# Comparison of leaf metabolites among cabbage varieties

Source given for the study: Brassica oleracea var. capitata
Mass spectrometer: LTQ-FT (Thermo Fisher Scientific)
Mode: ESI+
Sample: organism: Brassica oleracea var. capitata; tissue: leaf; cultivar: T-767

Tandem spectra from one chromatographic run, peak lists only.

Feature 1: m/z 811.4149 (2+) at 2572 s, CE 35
666.1423 15
679.8090 23
680.5134 31
722.6692 12
736.6449 100
737.4161 22
787.8413 8
788.5723 12
1164.5597 15
1165.6019 14

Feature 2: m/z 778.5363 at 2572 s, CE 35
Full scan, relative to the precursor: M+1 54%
476.5603 35
500.4345 100
504.9635 61
518.4122 50
588.7896 33
595.5391 37
700.7547 37
729.8214 31
741.7340 31
742.4343 31

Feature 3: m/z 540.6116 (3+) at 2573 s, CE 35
154.3400 35
327.1752 100
422.2979 27
441.4061 21
491.4667 23
513.2505 31
523.0346 81
524.2538 53
555.2689 24
735.9918 38

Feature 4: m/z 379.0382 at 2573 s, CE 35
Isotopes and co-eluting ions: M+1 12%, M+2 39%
310.1416 45
311.0381 100

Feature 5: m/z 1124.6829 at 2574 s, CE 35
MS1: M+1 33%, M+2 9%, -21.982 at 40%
863.5305 3
994.5823 7
995.5972 9
1037.7151 2
1038.6992 4
1065.6083 80
1066.6135 100
1096.6334 4
1105.6409 16
1106.6288 26

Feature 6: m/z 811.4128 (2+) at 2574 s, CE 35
666.0534 18
680.0743 70
681.0162 12
722.7094 15
736.2807 75
737.0557 100
788.1053 27
1065.4766 10
1164.5084 19
1165.5087 18

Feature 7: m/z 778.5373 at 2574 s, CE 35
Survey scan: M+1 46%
500.4095 100
518.4796 55
521.1832 21
602.2013 16
647.6319 26
662.4127 15
700.4427 21
702.9187 24
726.4305 15
760.5025 36

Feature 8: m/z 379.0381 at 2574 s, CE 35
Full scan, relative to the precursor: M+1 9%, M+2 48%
309.9594 35
310.9525 100

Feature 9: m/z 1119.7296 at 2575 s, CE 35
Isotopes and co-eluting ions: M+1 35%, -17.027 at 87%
508.3552 83
572.2427 91
729.6406 92
877.7196 80
894.5699 75
957.5674 100
960.7899 100
1034.4224 77
1075.9625 97
1091.7152 97

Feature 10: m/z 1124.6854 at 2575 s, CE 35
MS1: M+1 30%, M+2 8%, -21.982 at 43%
994.5186 4
995.6177 5
1037.6747 2
1038.6896 4
1065.6453 52
1066.6223 100
1095.7400 2
1096.6267 4
1105.7667 14
1106.6150 22

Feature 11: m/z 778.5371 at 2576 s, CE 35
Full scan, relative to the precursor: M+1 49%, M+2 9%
297.1003 28
341.2078 25
500.4191 100
501.9067 25
525.0947 26
551.2103 21
678.1656 19
700.6851 68
742.5093 57
760.2358 70

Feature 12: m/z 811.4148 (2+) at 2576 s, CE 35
666.1406 12
679.8718 23
680.5107 33
723.0130 10
736.6429 100
737.4902 22
788.5437 16
793.9752 8
1164.5270 12
1165.5886 10

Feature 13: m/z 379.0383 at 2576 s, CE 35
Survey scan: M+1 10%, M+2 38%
310.1653 43
310.9899 100

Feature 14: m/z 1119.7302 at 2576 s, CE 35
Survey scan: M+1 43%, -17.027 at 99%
524.3516 42
877.4861 49
963.0088 100
990.7294 48
1008.5920 70
1009.3611 49
1033.3569 54
1050.7068 46
1089.8606 62
1091.7910 42

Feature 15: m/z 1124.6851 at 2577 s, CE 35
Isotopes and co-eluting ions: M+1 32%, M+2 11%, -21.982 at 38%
994.5569 5
995.5826 7
1037.7158 2
1038.6295 4
1065.6504 65
1066.6403 100
1067.6555 2
1096.7074 4
1105.7834 15
1106.7993 23

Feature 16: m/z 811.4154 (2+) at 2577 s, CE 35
666.1456 14
680.0908 52
680.9809 11
723.0947 13
736.6539 100
737.4293 27
787.8868 10
788.5328 19
1164.5128 15
1165.5936 12

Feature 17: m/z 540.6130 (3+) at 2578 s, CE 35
315.2806 34
327.2477 57
455.0804 15
471.9899 13
491.3588 14
512.4498 22
513.1337 14
522.7905 100
671.9103 28
735.4758 16

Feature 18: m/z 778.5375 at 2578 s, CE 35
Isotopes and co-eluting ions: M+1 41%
426.1676 19
500.4116 100
562.3820 30
599.5281 22
609.7521 19
613.5880 18
616.3490 19
741.8884 17
742.6271 16
759.3722 24

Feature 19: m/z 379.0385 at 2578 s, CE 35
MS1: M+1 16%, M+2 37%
310.0503 40
311.0428 100

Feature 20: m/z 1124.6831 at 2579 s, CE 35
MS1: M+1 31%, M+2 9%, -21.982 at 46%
994.5315 5
995.6594 8
1038.7665 4
1065.7021 68
1066.6210 100
1067.4940 3
1095.6387 3
1096.6539 4
1105.6362 14
1106.6782 25

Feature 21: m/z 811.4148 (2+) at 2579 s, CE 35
666.2056 12
679.9439 22
680.5662 44
723.1296 11
736.7245 100
737.5085 29
788.2592 18
793.5978 10
1164.5800 13
1165.5551 14

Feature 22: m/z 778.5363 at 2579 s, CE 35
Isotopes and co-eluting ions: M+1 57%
468.5376 12
500.3043 100
588.8683 18
594.9357 11
639.5685 11
666.6684 20
680.3439 11
700.2171 16
728.3051 19
760.2531 41

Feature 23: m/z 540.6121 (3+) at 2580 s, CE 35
327.3801 5
482.3242 5
509.9473 3
520.1254 4
523.1031 6
525.9420 4
582.8159 7
680.0609 8
736.6945 100
737.4796 13

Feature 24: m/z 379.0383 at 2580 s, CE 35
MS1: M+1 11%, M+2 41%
310.1394 38
311.0137 100

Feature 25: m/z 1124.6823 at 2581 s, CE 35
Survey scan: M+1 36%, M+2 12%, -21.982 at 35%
863.5475 2
994.6338 5
995.5862 7
1037.6433 2
1038.6003 4
1065.6456 57
1066.6216 100
1096.6062 4
1105.6448 12
1106.6464 27

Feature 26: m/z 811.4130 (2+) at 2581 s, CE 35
666.1091 11
680.0917 45
681.0783 9
722.6059 10
736.6182 100
737.5087 12
788.1458 18
1065.5089 7
1164.5071 14
1165.5378 11

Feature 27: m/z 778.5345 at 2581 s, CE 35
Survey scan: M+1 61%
227.1643 28
283.2085 24
489.7173 49
500.4082 100
518.4396 28
616.4426 32
619.2115 22
666.6530 48
700.7438 24
760.4380 94

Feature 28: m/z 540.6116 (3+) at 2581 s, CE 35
327.3433 45
363.2137 20
415.3948 20
445.6823 31
450.0978 15
464.3826 21
519.8506 30
522.3777 100
523.3062 24
736.3826 47

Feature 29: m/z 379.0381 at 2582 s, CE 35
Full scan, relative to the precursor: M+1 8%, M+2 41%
310.0067 31
310.9745 100

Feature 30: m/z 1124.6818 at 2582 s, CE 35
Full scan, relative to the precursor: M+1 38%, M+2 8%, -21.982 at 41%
994.5515 5
995.5669 7
1037.6453 3
1038.7563 3
1065.7192 76
1066.6279 100
1095.5957 3
1096.6764 5
1105.6235 16
1106.6342 27

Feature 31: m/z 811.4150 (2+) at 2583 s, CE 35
666.1486 13
680.1628 49
680.9920 12
722.6860 12
736.6599 100
737.4627 29
788.1835 14
1164.5172 12
1165.5256 14
1222.5969 7

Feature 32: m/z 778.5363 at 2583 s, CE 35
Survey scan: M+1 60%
500.2900 54
518.3856 100
666.4784 29
680.5428 33
698.5143 16
700.5916 21
708.3740 18
741.6846 19
759.4255 17
760.4484 31

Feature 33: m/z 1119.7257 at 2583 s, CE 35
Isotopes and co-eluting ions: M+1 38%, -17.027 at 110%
695.7195 40
722.4039 93
764.1785 33
863.7036 40
942.3025 42
956.9231 37
990.4694 38
1009.3993 54
1075.8567 100
1091.3958 84

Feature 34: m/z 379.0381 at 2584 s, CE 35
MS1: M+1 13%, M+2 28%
310.0705 43
310.9550 100

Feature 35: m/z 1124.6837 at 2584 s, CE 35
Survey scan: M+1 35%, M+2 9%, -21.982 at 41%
994.6128 6
995.6062 8
1037.7122 4
1038.6891 3
1065.6263 96
1066.6626 100
1095.6366 4
1096.7383 4
1105.6849 24
1106.6726 26

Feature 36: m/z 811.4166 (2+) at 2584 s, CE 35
666.1201 14
679.7689 20
680.4567 48
722.7636 14
736.7479 100
737.5012 21
788.4203 32
794.0374 8
1164.5281 11
1165.5652 16

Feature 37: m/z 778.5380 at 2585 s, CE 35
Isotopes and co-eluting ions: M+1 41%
357.1681 24
452.1026 15
500.3994 100
515.6512 15
518.3689 55
520.6033 15
699.9482 48
742.4457 15
759.6943 17
760.4249 78

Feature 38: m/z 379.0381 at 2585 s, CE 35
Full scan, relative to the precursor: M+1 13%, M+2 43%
310.0258 34
310.9966 100

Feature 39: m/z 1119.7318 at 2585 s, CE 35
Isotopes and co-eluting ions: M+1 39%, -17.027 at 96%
392.6968 20
686.5223 16
763.1896 11
790.1833 18
990.5458 10
1008.8928 12
1061.6095 22
1091.1886 100
1092.0833 19
1092.8110 8

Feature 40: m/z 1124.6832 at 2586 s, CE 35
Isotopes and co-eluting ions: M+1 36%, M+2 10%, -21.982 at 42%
994.5354 7
995.6154 7
1037.5902 4
1038.6396 4
1065.6646 91
1066.6450 100
1095.7717 3
1096.7834 3
1105.6630 22
1106.6650 28

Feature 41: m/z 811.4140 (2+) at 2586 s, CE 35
666.2285 15
680.1602 50
681.0270 13
722.7912 16
736.7017 100
737.4907 33
788.2862 21
793.3106 9
1164.5006 12
1165.5754 18

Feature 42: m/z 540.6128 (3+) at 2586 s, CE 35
327.2750 98
340.2846 56
423.0566 26
493.3270 35
512.3779 70
515.7784 31
522.3793 31
523.3104 100
533.4611 26
736.4871 39

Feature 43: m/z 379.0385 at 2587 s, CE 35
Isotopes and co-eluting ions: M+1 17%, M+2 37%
309.9095 31
310.9263 100

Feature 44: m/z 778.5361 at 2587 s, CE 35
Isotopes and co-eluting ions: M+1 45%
268.3076 25
477.3851 27
500.2741 100
517.7941 48
518.4362 78
588.5363 42
659.6804 60
666.2277 87
700.4421 34
760.4730 52

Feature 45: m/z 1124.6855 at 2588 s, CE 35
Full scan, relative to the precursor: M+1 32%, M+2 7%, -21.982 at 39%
863.5626 3
994.5709 5
995.6606 8
1038.7329 4
1065.7939 83
1066.6743 100
1095.6248 3
1096.5759 4
1105.6970 16
1106.6514 29

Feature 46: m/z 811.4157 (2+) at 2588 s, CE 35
666.4754 9
680.1292 49
680.9858 13
722.7267 14
736.6538 100
737.5259 15
788.2538 25
793.7370 10
1164.5227 12
1165.5616 14

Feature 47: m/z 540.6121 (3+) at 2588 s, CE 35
309.3878 41
338.2533 67
472.1288 56
490.3721 86
495.2930 55
497.1215 44
509.3671 44
522.6578 100
530.9232 50
1164.5780 38

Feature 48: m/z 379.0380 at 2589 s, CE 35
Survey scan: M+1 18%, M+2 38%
310.0418 35
310.9785 100

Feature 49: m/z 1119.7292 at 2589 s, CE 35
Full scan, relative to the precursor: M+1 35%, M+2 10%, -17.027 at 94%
688.8423 63
711.4247 77
812.6959 82
867.7340 64
877.2953 73
888.6323 100
963.3669 75
1008.7435 50
1032.6571 85
1089.3362 99

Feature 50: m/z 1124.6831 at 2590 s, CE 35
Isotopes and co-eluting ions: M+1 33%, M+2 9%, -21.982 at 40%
994.5159 8
995.5768 6
1037.5919 4
1038.6141 4
1065.6639 100
1066.6292 94
1095.6592 3
1096.7240 3
1105.7019 22
1106.6472 25

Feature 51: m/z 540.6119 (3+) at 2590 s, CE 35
273.4396 26
387.5106 30
398.2504 23
453.5677 81
467.6791 31
483.4843 23
523.0623 71
679.7651 32
736.6710 100
808.7938 25

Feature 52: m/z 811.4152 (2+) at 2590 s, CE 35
666.1539 15
680.1260 49
680.9970 9
722.7333 14
736.6142 100
737.4908 21
788.2078 20
793.6573 8
1164.5332 16
1165.5778 12

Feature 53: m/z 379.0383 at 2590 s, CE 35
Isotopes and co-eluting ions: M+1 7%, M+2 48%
309.9749 31
310.9458 100

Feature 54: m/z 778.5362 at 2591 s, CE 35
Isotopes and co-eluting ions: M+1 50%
355.0461 100
500.3182 73
509.5540 31
518.3636 31
595.5225 40
647.1965 49
657.5073 32
666.6708 53
731.6388 32
760.2509 86

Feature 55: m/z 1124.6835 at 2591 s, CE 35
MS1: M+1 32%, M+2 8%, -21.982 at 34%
994.5435 6
995.6436 8
1037.6648 3
1038.5929 4
1065.6355 94
1066.5933 100
1095.6003 3
1096.7352 3
1105.6641 20
1106.6462 25

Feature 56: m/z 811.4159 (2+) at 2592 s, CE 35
666.1414 19
680.0827 78
680.9857 14
722.6451 20
736.3052 83
737.0203 100
787.7974 15
788.5851 23
1164.5997 22
1165.5856 16

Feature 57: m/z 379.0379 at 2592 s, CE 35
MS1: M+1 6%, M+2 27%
309.9776 31
310.9670 100

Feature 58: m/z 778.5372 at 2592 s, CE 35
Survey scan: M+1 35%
500.4113 100
518.2733 85
593.4531 32
661.9420 29
666.6024 37
700.4124 56
720.2482 48
729.6443 31
739.9324 35
760.2849 69

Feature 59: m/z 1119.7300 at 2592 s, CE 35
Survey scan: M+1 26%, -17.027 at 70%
768.2692 24
783.1146 28
828.3282 34
829.2134 27
878.7102 40
892.6534 23
916.5262 25
1020.9395 38
1075.7577 51
1091.7709 100

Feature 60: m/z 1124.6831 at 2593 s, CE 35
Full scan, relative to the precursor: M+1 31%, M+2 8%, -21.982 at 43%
899.6635 2
994.5237 4
995.5901 6
1038.6936 4
1065.6509 54
1066.6162 100
1095.5951 2
1096.6503 4
1105.6531 13
1106.6311 25

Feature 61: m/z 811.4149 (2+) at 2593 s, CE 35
666.1340 13
680.1722 51
680.9662 12
722.6794 11
736.6440 100
737.4510 25
788.2122 22
1065.6089 8
1164.5363 12
1165.5728 19

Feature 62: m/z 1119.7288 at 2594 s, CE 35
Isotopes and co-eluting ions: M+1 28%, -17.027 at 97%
524.3733 27
650.3746 24
873.7035 22
939.4633 20
961.3048 22
1061.7452 29
1075.8270 46
1090.3732 20
1091.6061 100
1101.6986 57

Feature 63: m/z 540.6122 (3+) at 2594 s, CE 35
223.2759 70
326.5843 37
327.1942 75
355.2250 54
368.3677 52
431.4312 78
456.4843 48
482.6781 63
522.3597 100
736.3640 42

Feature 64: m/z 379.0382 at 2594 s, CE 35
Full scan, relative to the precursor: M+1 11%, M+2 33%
309.9863 31
310.9447 100

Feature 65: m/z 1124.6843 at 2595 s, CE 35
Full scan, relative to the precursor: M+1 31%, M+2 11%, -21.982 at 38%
994.6295 7
995.5999 6
1037.6825 3
1038.6550 4
1065.6357 89
1066.5935 100
1095.5995 3
1096.5789 3
1105.5900 21
1106.6060 24

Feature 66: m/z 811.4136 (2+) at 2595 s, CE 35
666.1476 13
680.0870 43
680.9764 9
722.6480 10
736.6540 100
737.5249 14
787.8293 7
788.5967 14
1164.5930 12
1165.5911 10

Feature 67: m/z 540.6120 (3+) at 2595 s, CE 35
249.1346 63
267.7516 50
287.3164 46
300.4222 43
375.5209 34
384.8801 50
449.5706 45
450.3722 33
505.8159 74
522.3043 100

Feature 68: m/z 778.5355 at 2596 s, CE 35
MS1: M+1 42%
281.0345 28
342.1888 22
500.4395 100
556.3009 23
591.7603 39
615.4712 24
679.8174 45
742.4924 58
743.1476 32
759.7804 50

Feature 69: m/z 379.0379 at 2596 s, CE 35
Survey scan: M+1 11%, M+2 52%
310.0175 29
310.9807 100

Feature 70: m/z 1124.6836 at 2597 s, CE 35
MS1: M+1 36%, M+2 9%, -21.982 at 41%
994.5520 6
995.5879 6
1037.6672 3
1038.5802 3
1065.6611 73
1066.6034 100
1095.6178 3
1096.5995 3
1105.6675 17
1106.6107 22

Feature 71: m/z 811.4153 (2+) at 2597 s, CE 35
666.0676 19
680.1552 63
680.9759 19
722.6920 19
736.3192 61
736.9844 100
788.1536 22
788.8935 9
1164.5645 19
1165.5699 18

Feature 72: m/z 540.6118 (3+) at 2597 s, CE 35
275.0636 25
295.2574 26
326.9840 37
418.6033 23
487.3287 57
497.4307 26
522.3222 100
523.6099 43
808.9714 26
809.6439 34

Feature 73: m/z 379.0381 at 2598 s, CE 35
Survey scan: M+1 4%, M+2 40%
310.0751 39
311.0421 100

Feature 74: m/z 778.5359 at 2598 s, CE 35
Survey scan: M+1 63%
500.3376 75
517.6503 25
518.3557 100
615.5336 23
630.7202 42
648.5683 25
666.8546 25
679.8091 22
700.5639 61
759.3373 27

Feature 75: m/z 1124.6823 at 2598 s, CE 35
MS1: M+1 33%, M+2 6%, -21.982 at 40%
994.7389 5
995.7065 6
1038.6440 3
1065.5857 62
1066.6367 100
1067.6702 2
1095.7806 2
1096.7783 5
1105.6760 12
1106.6494 25

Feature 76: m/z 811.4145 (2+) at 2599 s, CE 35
666.5002 12
680.3329 63
723.1382 12
736.7009 100
737.4919 31
788.6345 22
793.1923 8
1065.4833 7
1164.5608 12
1165.6189 17

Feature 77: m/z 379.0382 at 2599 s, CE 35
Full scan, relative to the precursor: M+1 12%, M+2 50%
309.9838 30
310.9476 100

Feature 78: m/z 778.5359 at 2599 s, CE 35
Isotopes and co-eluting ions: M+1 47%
500.4962 100
518.2015 75
614.3923 27
665.5977 29
666.6013 23
673.3693 23
684.0411 20
699.9057 24
700.5674 35
760.4006 21

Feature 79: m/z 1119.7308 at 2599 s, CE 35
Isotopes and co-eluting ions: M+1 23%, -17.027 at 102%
365.2920 44
486.6933 42
592.2568 58
877.6641 51
910.2961 76
914.5496 59
942.4928 40
975.1772 47
1090.0486 47
1091.8207 100

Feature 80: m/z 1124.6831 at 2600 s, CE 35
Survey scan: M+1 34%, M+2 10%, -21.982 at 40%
863.4877 2
994.6802 3
995.7019 6
1038.7649 4
1065.6809 32
1066.6499 100
1067.5465 2
1096.7144 3
1105.9221 10
1106.7606 21

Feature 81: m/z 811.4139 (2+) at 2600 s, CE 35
666.2488 12
680.1845 50
681.0587 15
722.8171 12
736.6793 100
737.5010 29
788.2944 11
793.9526 8
1164.5844 11
1165.5725 18

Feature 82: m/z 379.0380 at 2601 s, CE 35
310.0029 31
310.9935 100

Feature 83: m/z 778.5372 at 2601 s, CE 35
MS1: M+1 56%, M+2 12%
489.5664 21
500.3096 100
552.3533 20
616.4759 29
666.5858 38
697.6983 20
699.5065 37
742.3367 53
756.2516 21
760.2997 49

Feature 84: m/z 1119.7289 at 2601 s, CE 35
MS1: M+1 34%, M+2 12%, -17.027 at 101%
648.3215 38
850.1353 33
956.6130 36
957.6067 54
987.4620 37
1008.3904 34
1009.0662 56
1075.6343 37
1091.4546 100
1101.2278 36

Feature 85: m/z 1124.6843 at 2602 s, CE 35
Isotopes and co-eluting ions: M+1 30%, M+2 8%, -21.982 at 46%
994.5891 6
995.6135 8
1037.6122 3
1038.7192 4
1065.7097 88
1066.6316 100
1095.5383 3
1096.6167 4
1105.6295 21
1106.6204 27

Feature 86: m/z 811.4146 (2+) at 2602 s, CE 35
666.2144 16
679.7665 18
680.5085 57
722.7298 18
736.4982 55
737.1360 100
788.5645 24
793.6019 12
1164.5500 12
1165.5485 19

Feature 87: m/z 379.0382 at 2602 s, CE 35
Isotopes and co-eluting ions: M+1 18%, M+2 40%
310.0083 28
310.9836 100

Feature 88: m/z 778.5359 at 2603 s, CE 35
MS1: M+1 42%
500.4332 100
504.8545 24
518.2568 69
615.4811 12
647.4470 39
665.5393 48
666.5024 24
700.5321 24
759.6431 14
760.5620 39

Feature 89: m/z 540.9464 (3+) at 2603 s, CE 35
482.0839 2
491.4474 11
497.7224 3
506.0110 2
509.6915 9
525.7070 7
529.2059 2
680.1876 3
736.6022 100
1222.9657 1

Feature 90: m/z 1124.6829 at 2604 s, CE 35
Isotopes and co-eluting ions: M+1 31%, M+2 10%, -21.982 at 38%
994.5514 6
995.6592 7
1038.6931 4
1065.6270 84
1066.6083 100
1067.6060 3
1095.6987 3
1096.7449 3
1105.7073 17
1106.6875 25

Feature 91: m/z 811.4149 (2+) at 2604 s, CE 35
666.1543 13
680.2030 46
681.0746 10
722.7361 9
736.7147 100
737.5316 18
787.9006 6
788.6285 12
1164.5759 11
1165.6729 11

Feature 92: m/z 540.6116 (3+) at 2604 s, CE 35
327.2716 42
369.7590 59
441.1262 40
482.8450 52
484.4141 42
495.0744 72
498.0160 76
504.6680 53
522.2639 100
523.5873 54

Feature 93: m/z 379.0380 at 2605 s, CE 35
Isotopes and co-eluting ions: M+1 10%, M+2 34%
310.1330 39
311.0209 100

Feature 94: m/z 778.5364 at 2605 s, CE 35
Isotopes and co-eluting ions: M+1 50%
500.2975 60
504.2953 24
518.3171 100
548.2009 48
614.5411 26
616.3826 46
700.4828 28
742.5204 31
759.3983 30
760.4182 72

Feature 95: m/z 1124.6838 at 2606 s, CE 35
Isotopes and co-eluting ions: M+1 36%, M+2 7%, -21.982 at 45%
864.5835 2
994.5616 4
995.5701 8
1038.5471 4
1062.7155 2
1065.6238 43
1066.6256 100
1096.6483 4
1105.6809 9
1106.6614 27

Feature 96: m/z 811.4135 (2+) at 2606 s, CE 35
666.5998 9
680.1931 49
681.0114 13
722.8746 14
736.7150 100
737.5076 27
788.2430 18
793.5958 12
1164.6157 14
1165.6228 16

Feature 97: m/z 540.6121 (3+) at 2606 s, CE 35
285.3756 25
327.2827 35
457.3920 20
471.8546 36
491.2819 41
509.8922 29
514.2741 39
523.1531 26
736.5676 100
1136.7256 20

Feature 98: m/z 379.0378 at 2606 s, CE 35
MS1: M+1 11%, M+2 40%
309.9766 31
310.9753 100

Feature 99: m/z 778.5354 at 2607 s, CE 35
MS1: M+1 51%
430.1548 18
431.3625 21
500.4772 100
518.5723 40
609.4072 26
680.5419 31
692.9763 26
744.9268 35
751.0494 35
760.4268 96

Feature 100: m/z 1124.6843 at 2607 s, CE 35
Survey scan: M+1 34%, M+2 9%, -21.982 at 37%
994.5566 8
995.5366 7
1037.6248 3
1038.6091 4
1065.6837 92
1066.6277 100
1095.6511 3
1096.7244 3
1105.6531 22
1106.6088 27

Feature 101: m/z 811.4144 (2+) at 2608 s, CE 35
666.1320 11
679.8741 25
680.5632 30
723.1027 9
736.6093 100
737.4838 21
788.1700 18
1164.5569 15
1165.6012 11
1221.5846 7

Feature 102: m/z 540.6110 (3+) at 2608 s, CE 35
290.1673 42
327.1500 47
369.8289 81
404.8511 45
421.1611 39
481.9725 61
491.4761 63
495.1252 74
523.2878 87
736.2056 100

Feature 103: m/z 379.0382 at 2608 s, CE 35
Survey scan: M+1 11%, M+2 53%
309.9773 31
310.9620 100

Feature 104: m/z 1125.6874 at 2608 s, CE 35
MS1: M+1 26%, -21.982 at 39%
995.6353 9
996.6743 6
1038.6565 4
1039.6642 4
1065.9198 11
1066.6887 96
1067.6277 100
1097.7103 4
1106.6116 23
1107.6371 27

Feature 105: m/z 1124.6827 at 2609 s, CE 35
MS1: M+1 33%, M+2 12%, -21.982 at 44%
994.5840 8
995.6726 5
1037.6764 3
1038.6814 4
1065.6855 100
1066.6671 93
1095.6598 3
1096.6664 4
1105.6893 27
1106.6376 24

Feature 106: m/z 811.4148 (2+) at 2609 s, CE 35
666.0989 11
679.8146 22
680.5536 29
723.1041 10
736.6581 100
737.4796 14
788.1555 19
1164.5786 14
1165.6545 11
1221.5776 8

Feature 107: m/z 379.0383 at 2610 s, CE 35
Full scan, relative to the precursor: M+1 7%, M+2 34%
310.0046 32
310.9796 100

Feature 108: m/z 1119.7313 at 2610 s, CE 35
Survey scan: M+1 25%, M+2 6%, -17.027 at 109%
524.1467 23
669.7881 19
678.5999 21
801.4830 20
837.2471 50
1008.7357 29
1019.2233 24
1059.5879 26
1075.2319 48
1091.6630 100

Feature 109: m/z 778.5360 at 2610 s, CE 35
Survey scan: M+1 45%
500.3698 100
504.8970 21
518.4101 54
541.7391 19
597.2943 19
613.6145 23
614.7768 26
742.4303 26
759.5456 59
760.4553 82

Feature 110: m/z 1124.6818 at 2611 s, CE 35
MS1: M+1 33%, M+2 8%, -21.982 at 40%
994.5486 6
995.6035 7
1038.7087 3
1065.6569 63
1066.6318 100
1067.6099 3
1095.6832 2
1096.6421 4
1105.6129 13
1106.6484 24

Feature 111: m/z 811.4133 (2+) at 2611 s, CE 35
666.1445 13
680.1572 43
680.9548 11
722.7747 9
736.6619 100
737.4824 25
788.2272 16
801.8824 7
1164.5978 12
1165.5742 13

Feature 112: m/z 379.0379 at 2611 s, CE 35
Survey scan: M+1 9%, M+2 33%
309.9890 33
311.0107 100

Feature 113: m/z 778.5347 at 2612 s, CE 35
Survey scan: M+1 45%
372.9868 32
500.3338 78
503.2832 36
508.3129 67
518.4289 100
588.4612 58
666.6115 43
759.2599 57
760.3056 73
761.3881 65

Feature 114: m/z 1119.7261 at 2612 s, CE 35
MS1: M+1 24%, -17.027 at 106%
722.7272 41
777.4459 36
842.7140 32
902.8170 29
911.4838 47
963.3335 74
1008.7639 49
1009.8612 29
1020.8177 79
1091.7466 100

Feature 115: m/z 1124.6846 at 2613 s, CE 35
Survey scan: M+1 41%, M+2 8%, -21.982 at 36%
864.5179 3
994.6284 6
995.6318 7
1037.7063 3
1038.6290 3
1065.6310 64
1066.6082 100
1096.7017 3
1105.7251 15
1106.6848 24

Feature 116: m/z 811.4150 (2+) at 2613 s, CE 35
666.1070 13
679.8340 18
680.6430 40
722.7559 9
736.7288 100
737.5562 23
788.2557 16
1164.5454 14
1165.6194 10
1222.6313 7

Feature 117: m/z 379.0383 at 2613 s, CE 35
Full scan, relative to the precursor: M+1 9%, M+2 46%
309.9863 32
310.9845 100

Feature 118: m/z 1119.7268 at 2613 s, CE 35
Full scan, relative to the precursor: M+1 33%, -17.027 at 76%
504.4255 30
653.4244 46
859.6560 32
892.1943 21
990.7281 31
1009.3876 23
1075.6438 21
1091.7285 100
1092.7607 29
1101.8798 48
